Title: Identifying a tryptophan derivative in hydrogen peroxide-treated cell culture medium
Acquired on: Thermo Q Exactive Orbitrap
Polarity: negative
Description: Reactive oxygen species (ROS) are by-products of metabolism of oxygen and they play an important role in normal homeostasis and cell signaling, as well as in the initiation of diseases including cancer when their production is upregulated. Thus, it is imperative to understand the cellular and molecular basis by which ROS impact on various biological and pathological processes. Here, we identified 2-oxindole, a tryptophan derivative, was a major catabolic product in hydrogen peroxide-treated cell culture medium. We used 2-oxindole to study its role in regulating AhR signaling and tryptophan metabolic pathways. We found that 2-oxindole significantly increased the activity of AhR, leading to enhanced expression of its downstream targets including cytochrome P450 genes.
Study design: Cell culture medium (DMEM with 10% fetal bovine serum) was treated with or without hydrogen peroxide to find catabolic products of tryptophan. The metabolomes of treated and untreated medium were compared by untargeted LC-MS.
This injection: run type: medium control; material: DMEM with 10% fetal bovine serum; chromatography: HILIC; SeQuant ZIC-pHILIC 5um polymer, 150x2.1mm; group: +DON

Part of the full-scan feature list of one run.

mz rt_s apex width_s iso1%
91.0390 845 6.7e4 17 -
615.1599 845 5.1e4 14 -
311.0836 845 4.9e4 15 -
307.0757 845 4.4e4 14 -
643.1625 845 3.4e4 15 -
305.0689 845 2.6e4 15 55
612.1465 845 2.5e4 17 -
307.5773 847 2.4e5 15 58
618.1704 847 1.6e5 14 -
306.5739 847 6.2e4 13 -
719.1475 847 3.8e4 15 -
611.1463 847 3.5e4 14 -
613.1543 847 2.3e4 17 -
310.5877 848 5.7e4 15 22
94.9961 848 5.0e4 41 -
176.9351 848 2.3e4 9 -
91.0290 849 2.7e4 21 -
216.9090 852 2.6e5 11 -
96.9411 852 8.1e4 7 -
261.0729 853 2.5e4 18 -
562.1515 853 2.5e4 14 -
225.9990 853 2.3e4 19 -
136.8622 853 2.3e4 17 -
330.8924 855 6.4e4 35 -
564.1584 855 5.5e4 14 -
559.1415 855 4.9e4 14 32
253.9143 855 3.6e4 33 -
254.9133 855 3.1e4 20 -
272.9217 856 6.9e4 33 -
247.0571 856 4.3e4 11 -
244.9522 856 3.1e4 10 -
96.9856 856 3.0e4 15 -
189.0398 856 2.9e4 14 -
201.0399 856 2.4e4 12 -
166.9743 858 1.2e5 11 -
80.9641 858 8.3e4 15 -
281.5748 858 2.6e4 12 -
350.8919 858 2.2e4 14 -
264.9425 859 1.7e5 11 -
96.9417 859 1.7e5 14 -
